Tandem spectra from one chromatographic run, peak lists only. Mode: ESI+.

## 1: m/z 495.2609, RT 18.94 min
145.027 (5)
147.071 (4)
163.039 (11)
177.054 (100)
178.057 (11)
179.057 (4)
189.116 (4)

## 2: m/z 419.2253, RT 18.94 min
85.066 (25)
191.068 (21)
201.057 (5)
201.087 (7)
201.126 (8)
205.087 (100)
205.167 (6)
206.094 (12)
219.108 (9)
221.081 (12)
229.158 (8)
243.179 (12)
257.114 (6)
257.185 (7)
299.203 (14)
300.200 (7)
313.175 (5)
317.215 (16)

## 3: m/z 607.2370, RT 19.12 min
226.127 (70)
315.223 (60)
547.234 (84)
579.243 (100)

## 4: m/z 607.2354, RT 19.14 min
458.220 (33)
547.247 (94)
548.232 (44)
579.256 (100)
580.265 (34)
597.565 (32)

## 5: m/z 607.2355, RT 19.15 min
315.238 (42)
547.237 (100)
548.280 (47)
579.263 (61)
580.312 (64)

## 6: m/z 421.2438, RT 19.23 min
71.049 (9)
203.070 (34)
204.074 (9)
205.088 (10)
207.066 (16)
217.085 (14)
221.083 (100)
222.084 (15)
231.102 (10)
245.120 (11)
245.152 (8)
259.130 (19)
273.181 (8)
287.202 (10)
315.198 (50)
316.201 (13)
333.210 (27)
334.210 (8)

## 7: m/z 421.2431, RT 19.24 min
71.049 (14)
89.059 (10)
181.053 (8)
203.072 (37)
204.075 (7)
207.067 (9)
217.088 (6)
221.082 (100)
222.085 (14)
231.103 (7)
235.094 (6)
245.122 (11)
259.134 (21)
273.188 (5)
315.194 (64)
316.198 (15)
333.208 (28)
334.201 (6)

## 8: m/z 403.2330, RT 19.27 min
71.049 (19)
165.057 (7)
177.079 (7)
189.053 (17)
191.075 (7)
203.072 (100)
204.078 (9)
205.088 (15)
207.062 (14)
217.093 (19)
221.081 (78)
222.079 (16)
231.122 (17)
245.128 (10)
259.134 (20)
273.185 (10)
287.198 (13)
315.196 (41)

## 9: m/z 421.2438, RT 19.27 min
71.049 (13)
89.060 (10)
181.050 (6)
203.070 (39)
207.066 (12)
217.086 (11)
221.082 (100)
222.084 (16)
231.104 (8)
235.096 (7)
245.147 (6)
259.133 (15)
273.184 (6)
287.204 (7)
315.196 (63)
316.199 (13)
333.206 (25)
334.207 (6)

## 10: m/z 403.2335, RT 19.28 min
71.049 (21)
181.052 (13)
189.052 (12)
189.080 (9)
203.073 (100)
204.072 (18)
205.087 (15)
207.065 (12)
217.087 (21)
221.081 (94)
222.094 (10)
231.100 (19)
245.120 (17)
259.133 (24)
273.182 (23)
287.196 (14)
315.195 (70)
333.209 (11)

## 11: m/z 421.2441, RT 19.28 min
71.049 (15)
89.060 (10)
203.071 (38)
205.086 (6)
207.067 (13)
217.086 (12)
221.082 (100)
222.085 (13)
231.100 (10)
245.121 (7)
245.151 (8)
259.135 (13)
273.186 (6)
287.202 (7)
315.196 (73)
316.200 (18)
333.208 (30)
403.244 (8)

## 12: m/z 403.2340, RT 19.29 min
71.050 (30)
163.040 (12)
177.053 (12)
177.093 (11)
189.057 (14)
203.069 (100)
204.075 (12)
205.087 (21)
207.068 (15)
217.091 (14)
221.081 (100)
222.082 (20)
231.097 (12)
245.123 (14)
245.144 (12)
259.130 (30)
273.185 (20)
315.196 (54)

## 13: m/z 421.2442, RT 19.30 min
71.049 (16)
89.060 (9)
203.070 (44)
205.085 (6)
207.066 (12)
217.086 (9)
221.081 (100)
222.085 (11)
231.104 (7)
245.120 (7)
245.146 (7)
259.135 (15)
273.185 (8)
287.200 (7)
315.195 (72)
316.198 (14)
333.206 (27)
403.247 (6)

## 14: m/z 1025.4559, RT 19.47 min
163.039 (100)
164.043 (11)
315.197 (53)
316.205 (17)
333.207 (17)
383.110 (10)
495.238 (65)
496.241 (29)
513.243 (43)
657.263 (20)
658.269 (10)
675.285 (9)
989.475 (95)
990.469 (58)
991.478 (20)
1007.478 (21)
1008.478 (19)
1008.573 (12)

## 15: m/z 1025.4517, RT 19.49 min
163.038 (100)
315.198 (38)
333.198 (16)
495.235 (95)
496.239 (17)
497.236 (7)
513.247 (37)
514.251 (15)
657.271 (13)
658.297 (7)
675.263 (11)
989.468 (84)
990.472 (68)
990.602 (25)
991.454 (15)
1007.492 (27)
1008.461 (19)
1008.590 (11)

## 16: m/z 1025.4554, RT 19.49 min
163.040 (93)
164.041 (9)
315.194 (57)
316.200 (12)
334.212 (10)
495.238 (77)
496.245 (27)
513.246 (33)
514.248 (12)
657.280 (20)
658.281 (10)
675.272 (16)
989.467 (100)
990.467 (63)
991.509 (22)
1007.477 (30)
1008.498 (23)
1009.520 (9)

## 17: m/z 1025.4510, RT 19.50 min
163.039 (94)
164.042 (12)
315.199 (57)
333.215 (12)
495.240 (100)
496.239 (26)
513.240 (37)
513.334 (10)
514.251 (12)
657.263 (19)
989.469 (86)
990.470 (60)
991.455 (14)
991.498 (13)
1007.457 (26)
1007.596 (14)
1008.469 (24)
1025.465 (9)

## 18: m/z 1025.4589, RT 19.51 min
163.039 (100)
164.039 (13)
315.195 (43)
333.210 (16)
495.236 (99)
496.240 (38)
497.234 (9)
513.245 (30)
514.246 (14)
657.270 (19)
675.282 (16)
989.465 (95)
990.468 (69)
991.480 (21)
992.494 (10)
1007.497 (25)
1008.480 (30)
1025.469 (9)

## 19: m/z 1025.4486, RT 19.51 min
163.039 (99)
315.196 (50)
477.223 (11)
495.243 (100)
496.237 (26)
513.236 (32)
514.245 (14)
657.267 (13)
657.332 (9)
675.286 (11)
989.468 (97)
990.473 (61)
991.489 (17)
1007.473 (24)
1007.598 (10)
1008.449 (23)
1008.572 (13)
1009.505 (10)

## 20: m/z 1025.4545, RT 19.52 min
163.039 (86)
164.045 (12)
315.195 (42)
316.194 (9)
333.202 (14)
495.238 (82)
496.238 (31)
513.249 (23)
514.270 (11)
657.266 (13)
675.273 (14)
989.467 (100)
990.464 (68)
991.474 (22)
991.621 (10)
1007.488 (23)
1008.499 (22)
1025.457 (10)

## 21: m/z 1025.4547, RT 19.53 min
163.039 (89)
164.043 (7)
221.082 (9)
315.196 (55)
316.201 (12)
333.199 (19)
334.212 (8)
495.239 (100)
496.240 (37)
513.253 (42)
514.244 (12)
657.254 (13)
675.277 (9)
989.473 (64)
990.471 (52)
991.514 (16)
1007.499 (28)
1008.496 (15)

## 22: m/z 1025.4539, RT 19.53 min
163.040 (78)
164.045 (8)
315.195 (40)
495.235 (84)
496.240 (22)
513.244 (36)
514.263 (8)
657.270 (12)
658.262 (10)
675.281 (12)
676.286 (10)
989.467 (100)
990.468 (60)
991.475 (17)
1007.470 (25)
1008.458 (14)
1009.538 (10)
1025.462 (8)

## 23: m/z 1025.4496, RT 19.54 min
163.039 (88)
164.042 (8)
315.199 (50)
333.202 (13)
495.238 (95)
496.244 (26)
497.243 (9)
513.245 (29)
514.257 (12)
657.275 (12)
675.311 (8)
989.470 (100)
990.479 (61)
991.430 (16)
1007.476 (35)
1007.647 (8)
1008.491 (17)
1009.517 (7)

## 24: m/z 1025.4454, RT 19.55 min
163.039 (88)
164.045 (12)
315.194 (51)
316.197 (13)
333.200 (15)
477.219 (10)
495.242 (100)
496.241 (30)
513.247 (33)
514.239 (10)
657.268 (13)
676.290 (12)
989.473 (90)
990.470 (69)
991.474 (22)
1007.492 (29)
1008.484 (21)
1009.466 (12)

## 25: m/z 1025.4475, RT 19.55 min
163.041 (89)
164.047 (8)
315.201 (44)
316.198 (19)
333.210 (8)
477.221 (15)
495.240 (93)
496.241 (13)
513.249 (31)
514.250 (18)
657.258 (14)
675.282 (16)
675.375 (7)
989.465 (100)
990.463 (64)
991.496 (22)
1007.482 (29)
1008.514 (24)

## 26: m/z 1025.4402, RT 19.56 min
163.039 (97)
164.043 (9)
315.193 (62)
316.194 (11)
333.206 (20)
334.212 (8)
495.234 (85)
496.248 (38)
513.248 (36)
514.249 (20)
657.271 (16)
675.277 (8)
989.462 (100)
990.472 (68)
991.470 (20)
1007.468 (27)
1008.475 (25)
1009.486 (12)

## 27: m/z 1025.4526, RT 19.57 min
163.041 (100)
164.041 (8)
315.198 (38)
316.205 (12)
333.212 (19)
495.240 (91)
496.251 (29)
513.247 (28)
514.268 (11)
657.260 (9)
658.270 (9)
675.285 (10)
989.474 (96)
990.481 (75)
991.509 (21)
1007.478 (24)
1007.611 (12)
1008.480 (16)

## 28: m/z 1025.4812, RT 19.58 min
163.039 (85)
164.040 (8)
221.081 (8)
315.198 (38)
333.207 (13)
495.240 (79)
496.232 (16)
513.244 (32)
514.243 (11)
657.267 (11)
675.275 (10)
989.468 (100)
990.472 (63)
990.572 (28)
991.464 (18)
1007.475 (21)
1008.497 (20)
1025.477 (8)

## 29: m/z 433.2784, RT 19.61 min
71.089 (15)
99.080 (13)
137.142 (4)
161.095 (8)
191.073 (10)
205.085 (100)
206.086 (15)
219.101 (16)
229.161 (6)
230.180 (5)
299.203 (9)
317.212 (9)

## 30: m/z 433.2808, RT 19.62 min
71.085 (10)
99.081 (13)
161.097 (8)
191.068 (13)
205.087 (100)
206.092 (12)
219.102 (7)
229.147 (5)
243.175 (4)
257.192 (4)
299.202 (14)
317.211 (8)

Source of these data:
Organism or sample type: Eremophila rugosa
Instrument: micrOTOF-Q II
Study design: Leaf extracts of 291 species and subspecies of the plant tribe Myoporeae, mainly Eremophila, were profiled by untargeted LC-MS/MS to build a molecular network of chemical diversity. Samples are grouped by phylogenetic clade, leaf traits, pollination, distribution and traditional use. Pooled QC samples are included.
Sample: setting: eremean; material: leaf extract; phylogenetic clade: h14
Title: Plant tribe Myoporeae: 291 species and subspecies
